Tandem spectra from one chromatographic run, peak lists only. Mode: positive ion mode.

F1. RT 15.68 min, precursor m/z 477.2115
over 10%: 131.0497,132.0527,207.0633,311.1682. up to 10%: 95.0860,103.0554,105.0695,109.1022,123.1190,189.0521,203.0659,208.0718,215.0760,217.0843,219.0624,233.0797,235.0949,241.0884,247.0998,255.1031,273.1163,329.1734.

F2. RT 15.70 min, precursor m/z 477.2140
over 10%: 103.0543,131.0492,207.0646,311.1632. up to 10%: 109.1021,132.0518,189.0574,215.0686,229.0844,233.0805,235.1015,255.0997,259.1314,273.1132,312.1695,329.1740.

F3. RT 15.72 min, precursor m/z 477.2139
over 10%: 131.0492,207.0663,311.1646. up to 10%: 103.0536,109.1012,123.1153,132.0527,187.0388,189.0541,215.0710,221.0793,235.0974,247.0903,255.0990,273.1138,312.1653,329.1736.

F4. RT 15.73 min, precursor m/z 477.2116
over 10%: 131.0492,207.0638,311.1640. up to 10%: 95.0871,103.0558,109.1021,132.0534,187.0394,189.0584,215.0749,233.0793,235.0938,255.1014,273.1183,312.1713,329.1750.

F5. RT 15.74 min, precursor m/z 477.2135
over 10%: 131.0496,207.0670,311.1646. up to 10%: 95.0887,103.0541,105.0698,109.1007,110.1040,132.0519,187.0374,189.0527,203.0745,208.0685,215.0688,221.0835,229.1246,233.0780,235.0938,255.1029,273.1143,312.1703,329.1732.

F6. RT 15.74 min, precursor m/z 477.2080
over 10%: 131.0490,207.0653,311.1647. up to 10%: 103.0548,105.0693,109.1011,132.0522,189.0570,208.0748,215.0726,221.0863,233.0816,235.0990,247.0957,255.1044,274.1130,312.1693,329.1763.

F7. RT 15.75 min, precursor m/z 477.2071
over 10%: 131.0492,132.0531,207.0658,311.1630. up to 10%: 103.0548,105.0730,109.1006,157.0991,187.0385,189.0554,201.0555,208.0696,233.0781,247.0957,255.1039,273.1097,312.1658,329.1752.

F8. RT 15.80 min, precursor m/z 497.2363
over 10%: 163.0410,164.0432,184.0747. up to 10%: 105.0663,109.1142,131.0685,205.0859,207.0625,222.0785,227.0689,243.0760,271.1828,283.1746,284.1424,299.1766,308.9787,309.1459,310.1452,311.1671,315.1937,347.2295.

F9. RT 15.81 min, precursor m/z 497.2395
over 10%: 163.0391,164.0443,184.0737. up to 10%: 89.0375,105.0685,135.0424,145.0332,153.1443,181.0537,203.0694,205.0844,207.0938,208.0837,215.1832,224.0547,243.1260,257.1499,328.1608,329.1761,333.2213,345.1797,495.3294.

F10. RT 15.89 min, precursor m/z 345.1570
over 10%: 81.0695,95.0862,109.1019,189.0562,191.0670,201.0536,203.0681,207.0647,215.0732,219.0660,229.0852,231.1047,241.0869,253.0858,257.1251,269.1176,270.1217,287.1280,309.1494,310.1475,327.1577,328.1605.

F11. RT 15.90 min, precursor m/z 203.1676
over 10%: 67.0546,69.0692,79.0548,81.0708,91.0545,93.0709,95.0862,105.0693,109.1028,119.0850,121.1023,131.0841,133.1013,147.1162,161.1333. up to 10%: 106.0725,107.0846,117.0716,120.0872,145.1008,159.1139,175.1493.

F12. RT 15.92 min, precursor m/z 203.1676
over 10%: 67.0530,79.0537,81.0701,91.0546,93.0695,95.0854,105.0694,107.0859,109.1021,119.0857,121.1015,133.1003,145.1011,147.1178,161.1339. up to 10%: 69.0705,106.0750,123.1203,131.0853,135.1194,148.1187,159.1181.

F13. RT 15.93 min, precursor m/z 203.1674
over 10%: 67.0537,79.0541,81.0701,91.0544,93.0709,95.0852,105.0699,107.0857,109.1017,119.0865,121.1009,133.1019,145.1008,147.1168,161.1326. up to 10%: 69.0702,106.0731,117.0697,120.0912,131.0892,135.1176,148.1227.

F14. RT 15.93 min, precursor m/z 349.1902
over 10%: 69.0699,187.0434,189.0543,190.0565,191.0711,201.0513,203.0716,207.0639,221.0850,313.1766. up to 10%: 204.0704,204.1092,208.0629,215.0800,217.0833,218.0927,229.0860,231.1180,257.1205,314.1883,329.2056,331.1904.

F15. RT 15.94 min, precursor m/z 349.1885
over 10%: 69.0711,187.0410,189.0553,201.0552,203.0699,207.0686,221.0810,313.1760. up to 10%: 163.0734,190.0603,191.0713,208.0697,215.0692,217.0848,219.0698,229.0921,231.1328,235.0911,243.1073,257.1538,331.1931,332.1992.

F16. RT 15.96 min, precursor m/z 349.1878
over 10%: 69.0692,187.0382,189.0561,190.0587,201.0585,203.0689,207.0672,215.0693,221.0822,313.1835. up to 10%: 191.0683,208.0649,217.0872,219.0630,229.0866,231.1015,231.1405,235.0987,243.0990,247.0981,331.1911,332.1905.

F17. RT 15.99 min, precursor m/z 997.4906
over 10%: 207.0652,331.1880,349.2012,350.2071. up to 10%: 208.0664,332.1935,350.2775,351.2080,351.2578,482.2549.

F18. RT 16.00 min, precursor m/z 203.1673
over 10%: 67.0535,69.0700,79.0540,81.0698,91.0547,93.0702,95.0855,105.0701,107.0851,109.1017,119.0856,121.1018,133.1008,147.1172,161.1332. up to 10%: 106.0757,117.0700,131.0850,145.0999,148.1235,159.1158,175.1469.

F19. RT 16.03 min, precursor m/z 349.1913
over 10%: 69.0703,187.0428,189.0551,190.0589,201.0567,203.0715,205.0787,207.0659,221.0809,229.0828,331.2029. up to 10%: 175.1032,191.0680,204.0751,208.0706,215.0681,217.0858,243.1105,245.1084,247.0964,257.1233,313.1779.

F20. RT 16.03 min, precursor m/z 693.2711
over 10%: 545.1396,657.2704,675.2726,676.2814,676.3950.

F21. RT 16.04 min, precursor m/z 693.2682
over 10%: 165.0590,545.1312,657.2540,675.2712,676.2916,677.2810. up to 10%: 345.0806.

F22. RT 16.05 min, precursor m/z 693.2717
over 10%: 545.1362,657.2718,675.2725,676.2895,677.2938. up to 10%: 325.2224,331.1897,546.2076,635.0092.

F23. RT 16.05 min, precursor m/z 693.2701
over 10%: 545.1435,657.2640,658.3251,675.2789,676.2854,676.3884,677.2823. up to 10%: 345.0970,568.4607,658.2787,665.6786,675.5186,678.2796.

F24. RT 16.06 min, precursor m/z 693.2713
over 10%: 657.2780,675.2787,676.2751. up to 10%: 334.1797,345.0919,535.2190,545.1437,546.1516,563.1658,658.2945,675.5067,675.5781,677.3243.

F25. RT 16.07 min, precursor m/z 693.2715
over 10%: 675.2753,676.2894. up to 10%: 165.0769,383.0808,531.1218,545.1493,546.1536,550.2213,580.4079,657.2879,658.2473,677.2879.

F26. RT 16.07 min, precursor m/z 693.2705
over 10%: 545.1328,657.2650,675.2767,676.2804,676.3733,677.2781. up to 10%: 546.1502,658.2595,658.3017,675.4722.

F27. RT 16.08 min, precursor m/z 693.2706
over 10%: 545.1459,657.2802,675.2758,676.2870. up to 10%: 165.0565,546.1349,675.5284,677.2934.

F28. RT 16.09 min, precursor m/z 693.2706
over 10%: 545.1373,657.2670,675.2803,676.2803,677.2865. up to 10%: 658.2713.

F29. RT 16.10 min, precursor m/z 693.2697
over 10%: 545.1426,657.2660,675.2802,676.2801. up to 10%: 677.2858.

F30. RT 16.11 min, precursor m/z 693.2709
over 10%: 657.2699,675.2822,676.2797. up to 10%: 531.1317,545.1583,546.1518,658.2833,677.2887.

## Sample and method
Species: Eremophila decipiens
Acquired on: micrOTOF-Q II
Material: leaf extract
Setting: eremean
Phylogenetic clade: h14
Data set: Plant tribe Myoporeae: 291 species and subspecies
